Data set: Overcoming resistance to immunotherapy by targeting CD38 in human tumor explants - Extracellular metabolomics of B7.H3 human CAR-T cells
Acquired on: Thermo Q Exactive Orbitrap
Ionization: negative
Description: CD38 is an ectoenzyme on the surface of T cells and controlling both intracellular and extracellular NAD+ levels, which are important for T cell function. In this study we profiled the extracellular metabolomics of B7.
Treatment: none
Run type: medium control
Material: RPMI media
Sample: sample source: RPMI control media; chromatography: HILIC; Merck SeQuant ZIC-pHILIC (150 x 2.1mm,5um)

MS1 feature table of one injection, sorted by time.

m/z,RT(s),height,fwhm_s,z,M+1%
145.054,554,2.5e6,11,-,-
115.040,554,1.4e6,28,-,-
227.103,554,1.2e6,11,-,-
361.006,554,1.2e6,11,-,-
239.064,554,1.0e6,9,-,-
227.064,554,7.4e5,8,-,-
391.069,554,6.6e5,9,-,-
471.078,554,5.6e5,14,-,-
395.083,554,5.4e5,14,-,-
138.056,554,5.0e5,25,-,-
204.056,554,4.7e5,13,-,-
227.052,554,4.6e5,6,-,-
139.003,554,4.4e5,8,-,-
162.040,554,3.7e5,16,-,-
121.040,554,3.4e5,13,-,-
444.086,554,3.4e5,8,-,-
262.064,554,3.2e5,15,-,-
169.050,554,2.9e5,23,-,-
292.066,554,2.9e5,10,-,-
147.065,555,2.3e6,6,-,-
205.017,555,1.2e6,10,-,-
333.063,555,7.7e5,9,-,-
535.155,555,7.2e5,9,-,-
335.095,555,3.8e5,13,-,-
549.055,555,3.5e5,7,-,-
377.087,555,3.2e5,15,-,-
539.122,555,3.2e5,10,-,-
323.078,556,2.5e6,9,1,15
245.030,556,1.7e6,25,1,13
175.061,556,7.8e5,10,-,-
332.114,556,7.1e5,8,-,-
381.084,556,6.3e5,19,-,-
315.100,556,6.2e5,6,-,-
187.072,556,6.2e5,9,-,-
481.147,556,4.9e5,7,-,-
433.079,556,4.4e5,10,-,-
140.035,556,4.4e5,30,-,-
435.142,556,4.0e5,10,-,-
164.056,556,3.7e5,17,-,-
494.166,556,3.2e5,5,-,-
346.991,556,3.2e5,9,-,-
205.035,556,3.0e5,10,-,-
181.050,556,2.8e5,25,-,-
335.078,556,2.8e5,14,-,-
333.110,557,2.5e6,8,1,15
495.163,557,1.6e6,7,1,25
125.035,557,1.5e6,11,-,-
481.163,557,1.5e6,9,-,-
320.067,557,1.3e6,11,-,-
181.038,557,1.1e6,10,-,-
300.120,557,1.1e6,14,-,-
176.071,557,8.4e5,34,-,-
322.082,557,7.4e5,9,-,-
123.009,557,7.2e5,25,-,-
130.998,557,7.0e5,23,-,-
378.084,557,7.0e5,13,-,-
275.088,557,5.6e5,14,-,-
371.071,557,5.5e5,9,-,-
507.126,557,5.2e5,7,-,-
319.027,557,5.0e5,10,-,-
365.135,557,4.3e5,11,-,-
365.089,557,3.4e5,10,-,-
360.010,557,3.3e5,10,-,-
183.035,557,2.8e5,8,-,-
191.056,557,2.6e5,11,-,-
212.056,557,2.4e5,13,-,-
382.104,558,2.6e6,8,-,-
109.040,558,2.4e6,13,-,-
329.087,558,1.4e6,8,-,-
101.072,558,1.4e6,10,-,-
247.093,558,1.3e6,10,-,-
230.066,558,8.2e5,9,-,-
126.019,558,5.2e5,24,-,-
627.221,558,5.2e5,9,-,-
245.077,558,4.7e5,9,-,-
217.082,558,4.2e5,11,-,-
162.056,558,4.2e5,11,-,-
168.015,558,3.8e5,11,-,-
128.048,558,3.7e5,11,-,-
497.137,558,3.4e5,9,-,-
277.037,558,2.5e5,11,-,-
291.130,560,2.3e6,8,1,12
459.169,560,1.5e6,10,1,38
215.067,560,8.9e5,7,-,-
449.122,560,8.1e5,7,-,-
188.104,560,7.4e5,9,-,-
126.056,560,7.2e5,43,-,-
183.017,560,6.0e5,14,-,-
361.058,560,6.0e5,16,-,-
218.067,560,5.2e5,15,-,-
144.066,560,4.7e5,30,-,-
458.125,560,4.6e5,6,-,-
203.067,560,4.2e5,14,-,-
289.067,560,4.0e5,6,-,-
356.149,560,3.7e5,9,-,-
285.095,560,3.5e5,9,-,-
169.098,560,2.7e5,36,-,-
396.096,560,2.6e5,9,-,-
111.045,560,2.5e5,15,-,-
293.098,561,2.7e6,10,1,11
299.024,561,8.6e5,8,-,-
145.052,561,8.3e5,13,-,-
395.063,561,6.1e5,11,-,-
454.136,561,5.4e5,8,-,-
257.077,561,4.0e5,6,-,-
298.028,561,3.1e5,6,-,-
229.044,561,2.7e5,10,-,-
329.078,561,2.5e5,5,-,-
140.071,561,2.4e5,8,-,-
100.040,562,2.2e6,21,1,9
99.045,562,1.4e6,26,-,-
292.058,562,1.0e6,8,-,-
319.078,562,1.0e6,11,-,-
108.045,562,9.7e5,62,-,-
294.993,562,9.0e5,8,-,-
267.047,562,8.2e5,11,-,-
349.077,562,6.8e5,14,-,-
145.110,562,5.9e5,8,-,-
259.056,562,4.9e5,7,-,-
185.041,562,4.8e5,13,-,-
372.970,562,4.3e5,7,-,-
137.072,562,3.8e5,10,-,-
209.093,562,3.6e5,15,-,-
84.045,562,3.3e5,14,-,-
359.071,562,3.2e5,8,-,-
191.082,562,2.4e5,48,-,-
460.109,562,2.4e5,5,-,-
116.071,563,1.6e6,93,-,-
121.029,563,7.2e5,100,-,-
467.148,563,3.6e5,6,-,-
231.062,563,3.1e5,10,-,-
315.071,563,3.1e5,9,-,-
145.099,563,2.8e5,8,-,-
277.115,563,2.5e5,5,-,-
142.998,564,2.7e6,10,1,8
337.088,564,7.1e5,9,-,-
329.032,564,6.4e5,9,-,-
371.083,564,6.2e5,16,-,-
208.985,564,6.0e5,14,-,-
311.109,564,6.0e5,9,-,-
445.153,564,3.3e5,6,-,-
165.067,564,3.3e5,38,-,-
348.062,565,1.0e6,9,-,-
343.076,565,8.6e5,9,-,-
429.048,565,2.8e5,10,-,-
358.057,565,2.7e5,14,-,-
450.105,565,2.7e5,11,-,-
303.052,565,2.6e5,8,-,-
373.057,565,2.5e5,11,-,-
124.040,566,1.7e6,89,-,-
319.047,566,1.0e6,11,-,-
300.039,566,9.2e5,9,-,-
98.025,566,9.1e5,124,-,-
335.042,566,8.8e5,11,-,-
132.043,566,8.2e5,9,-,-
333.027,566,6.1e5,32,-,-
175.086,566,5.6e5,13,-,-
374.053,566,5.1e5,11,-,-
305.062,566,4.8e5,9,-,-
345.026,566,4.2e5,11,-,-
323.072,566,4.2e5,7,-,-
325.041,566,4.1e5,13,-,-
307.030,566,3.7e5,9,-,-
391.051,566,3.5e5,14,-,-
442.119,566,3.5e5,8,-,-
374.041,568,2.6e6,9,-,-
339.057,568,2.4e6,14,1,16
452.095,568,1.3e6,14,1,25
285.081,568,1.3e6,8,-,-
95.025,568,1.2e6,10,-,-
309.046,568,1.0e6,17,-,-
228.993,568,9.4e5,11,-,-
111.020,568,7.2e5,13,-,-
357.026,568,5.7e5,9,-,-
322.021,568,5.2e5,8,-,-
365.036,568,5.1e5,13,-,-
200.024,568,4.6e5,9,-,-
278.051,568,4.4e5,11,-,-
171.026,568,4.0e5,11,-,-
188.019,568,3.9e5,16,-,-
344.043,568,3.5e5,9,-,-
393.048,568,2.9e5,9,-,-
278.042,568,2.8e5,8,-,-
195.077,568,2.7e5,29,-,-
285.069,568,2.5e5,6,-,-
201.021,569,1.7e6,10,-,-
373.038,569,1.6e6,8,-,-
346.046,569,1.3e6,8,-,-
278.002,569,8.7e5,14,-,-
341.072,569,4.9e5,10,-,-
377.053,569,4.5e5,13,-,-
153.067,569,4.2e5,22,-,-
433.174,569,3.1e5,18,-,-
507.079,569,3.0e5,9,-,-
445.090,569,2.4e5,11,-,-
153.028,570,2.1e6,11,-,-
127.003,570,1.5e6,51,-,-
329.060,570,1.3e6,9,-,-
123.056,570,7.7e5,20,-,-
253.002,570,7.5e5,17,-,-
222.043,570,6.4e5,11,-,-
437.020,570,5.7e5,9,-,-
372.031,570,5.2e5,9,-,-
189.004,570,5.1e5,11,-,-
355.051,570,3.5e5,14,-,-
309.080,571,1.1e6,23,-,-
356.975,571,9.2e5,17,-,-
197.006,571,5.0e5,10,-,-
123.902,571,5.0e5,30,-,-
96.009,571,3.4e5,15,-,-
867.862,571,2.6e5,20,-,-
350.049,571,2.4e5,9,-,-
255.232,572,1.0e6,473,-,-
337.077,572,6.8e5,9,-,-
234.991,572,3.1e5,15,-,-
349.041,573,6.7e5,14,-,-
188.056,573,2.8e5,7,-,-
293.098,576,1.9e6,5,-,-
866.357,576,1.3e6,16,2,83
432.923,576,5.0e5,13,-,-
217.083,576,3.8e5,8,-,-
229.035,576,3.3e5,44,-,-
205.052,576,2.4e5,5,-,-
577.233,577,9.5e5,14,3,92
166.054,577,7.5e5,97,-,-
432.672,577,6.0e5,17,-,-
345.937,577,3.1e5,15,-,-
336.057,577,2.6e5,15,-,-
385.062,578,9.3e5,12,1,15
194.045,578,4.6e5,12,-,-
201.099,578,4.2e5,10,-,-
243.062,579,4.4e5,13,-,-
265.082,580,1.5e6,14,-,-
324.093,580,1.0e6,14,1,19
152.035,580,2.6e5,111,-,-
206.046,580,2.5e5,8,-,-
258.070,581,2.4e5,8,-,-
155.035,581,2.4e5,15,-,-
130.087,583,2.7e6,17,-,-
133.014,583,2.3e6,38,-,-
209.030,583,2.1e6,15,-,-
337.041,583,1.5e6,35,-,-
365.053,583,1.5e6,16,-,-
383.046,583,1.0e6,21,-,-
146.017,583,8.5e5,21,-,-
153.019,583,8.0e5,13,-,-
257.033,583,7.9e5,10,-,-
193.035,583,7.4e5,17,-,-
177.040,583,6.1e5,16,-,-
175.061,583,5.8e5,13,-,-
279.072,583,2.5e5,21,-,-
80.012,583,2.4e5,74,-,-
171.030,584,1.3e6,12,-,-
201.040,584,1.2e6,22,-,-
231.059,584,1.1e6,7,-,-
251.040,584,7.6e5,25,-,-
284.098,584,6.2e5,8,-,-
291.072,584,4.1e5,14,-,-
208.009,584,4.0e5,8,-,-
144.028,584,3.9e5,8,-,-
351.037,584,3.3e5,16,-,-
185.009,584,3.2e5,13,-,-
278.051,584,3.0e5,12,-,-
183.029,584,2.8e5,17,-,-
332.975,584,2.7e5,14,-,-
289.067,584,2.7e5,22,-,-
407.083,584,2.4e5,38,-,-
219.051,585,2.3e6,10,1,9
323.062,585,2.2e6,25,1,18
246.042,585,1.9e6,10,-,-
390.981,585,1.5e6,22,1,15
305.051,585,1.5e6,23,1,11
203.019,585,1.4e6,14,1,10
190.035,585,9.8e5,51,-,-
391.088,585,7.9e5,23,-,-
343.030,585,7.9e5,17,1,18
382.100,585,7.7e5,8,-,-
285.986,585,6.6e5,8,-,-
236.987,585,4.9e5,13,-,-
200.056,585,4.9e5,13,-,-
144.015,585,4.4e5,10,-,-
377.072,585,4.2e5,23,-,-
248.041,585,4.2e5,13,-,-
245.046,585,4.1e5,10,-,-
204.051,585,3.2e5,13,-,-
288.053,585,3.1e5,12,-,-
167.046,585,2.9e5,13,-,-
303.997,585,2.8e5,9,-,-
126.019,585,2.7e5,47,-,-
305.032,585,2.7e5,15,-,-
191.028,585,2.6e5,10,-,-
292.084,585,2.6e5,9,-,-
210.040,585,2.4e5,15,-,-
369.046,585,2.4e5,39,-,-
108.042,586,1.4e6,10,-,-
304.048,586,1.4e6,8,-,-
217.063,586,1.0e6,7,-,-
165.019,586,8.6e5,64,-,-
321.046,586,8.3e5,18,-,-
276.053,586,8.1e5,8,-,-
215.019,586,7.6e5,20,-,-
261.061,586,7.4e5,18,-,-
77.028,586,6.7e5,12,-,-
234.061,586,5.5e5,10,-,-
427.035,586,4.3e5,13,-,-
262.056,586,2.9e5,17,-,-
278.068,586,2.9e5,9,-,-
72.009,586,2.8e5,12,-,-
275.056,586,2.6e5,7,-,-
533.135,586,2.5e5,17,-,-
144.030,586,2.4e5,45,-,-
233.030,586,2.4e5,21,-,-
273.070,587,6.2e5,8,-,-
349.077,587,4.6e5,18,-,-
389.985,587,4.1e5,20,-,-
240.062,587,3.9e5,9,-,-
344.976,587,3.9e5,16,-,-
303.051,587,3.9e5,10,-,-
266.998,587,3.6e5,10,-,-
364.057,587,3.4e5,17,-,-
148.061,587,3.1e5,12,-,-
322.058,587,2.4e5,7,-,-
372.970,588,1.8e6,30,-,-
214.048,588,1.1e6,10,-,-
320.061,588,7.1e5,20,-,-
314.965,588,3.9e5,22,-,-
360.055,588,3.9e5,13,-,-
409.043,588,3.7e5,16,-,-
362.041,588,2.6e5,10,-,-
391.032,589,1.6e6,14,1,13
319.078,589,1.5e6,14,1,16
409.098,589,1.3e6,21,1,16
363.037,589,1.0e6,12,-,-
351.104,589,8.5e5,14,-,-
152.002,589,4.9e5,9,-,-
405.067,589,4.3e5,15,-,-
198.040,589,2.8e5,16,-,-
139.003,589,2.8e5,23,-,-
298.054,589,2.4e5,9,-,-
379.068,591,2.6e6,6,-,-
293.098,591,1.1e6,3,-,-
266.087,591,8.7e5,6,-,-
351.074,591,7.2e5,7,-,-
378.073,591,5.4e5,8,-,-
205.035,591,4.7e5,16,-,-
249.061,591,3.6e5,15,-,-
228.051,591,3.3e5,15,-,-
218.067,591,3.2e5,24,-,-
381.048,591,2.7e5,8,-,-
208.020,591,2.4e5,13,-,-
202.072,591,2.4e5,14,-,-
307.114,592,2.3e6,5,-,-
129.038,593,1.6e6,10,1,11
147.043,593,6.5e5,12,-,-
333.046,593,5.4e5,16,-,-
371.974,593,5.3e5,30,-,-
107.066,593,5.1e5,9,-,-
144.006,593,4.8e5,38,-,-
184.001,593,4.7e5,12,-,-
151.056,593,3.9e5,9,-,-
276.072,593,3.5e5,13,-,-
232.082,593,3.1e5,10,-,-
488.161,593,2.9e5,9,-,-
172.061,593,2.9e5,12,-,-
267.011,594,2.5e6,9,1,8
337.062,594,1.5e6,9,-,-
297.022,594,1.4e6,12,-,-
290.051,594,1.2e6,10,1,12
134.049,594,7.6e5,9,-,-
315.068,594,6.1e5,9,-,-
246.061,594,5.4e5,13,-,-
186.025,594,5.2e5,12,-,-
343.123,594,5.1e5,9,-,-
274.056,594,5.0e5,25,-,-
159.041,594,4.5e5,25,-,-
353.036,594,4.3e5,13,-,-
321.094,594,4.1e5,9,-,-
331.055,594,3.8e5,8,-,-
337.050,594,3.5e5,7,-,-
181.061,594,2.6e5,30,-,-
146.041,595,9.0e5,8,-,-
187.024,595,5.5e5,21,-,-
162.040,595,5.1e5,35,-,-
359.044,595,4.7e5,10,-,-
250.019,595,4.0e5,13,-,-
292.067,595,3.6e5,27,-,-
231.014,595,3.1e5,17,-,-
247.093,595,2.7e5,24,-,-
130.087,596,2.6e6,27,-,-
186.040,596,2.4e6,8,-,-
275.040,596,1.7e6,24,1,11
216.051,596,1.3e6,10,1,13
198.954,596,8.1e5,70,-,-
271.057,596,3.7e5,13,-,-
146.036,596,2.6e5,10,-,-
265.056,597,8.5e5,15,-,-
189.040,597,6.3e5,13,-,-
450.948,597,3.7e5,28,-,-
258.920,597,3.6e5,74,-,-
257.125,597,3.6e5,15,-,-
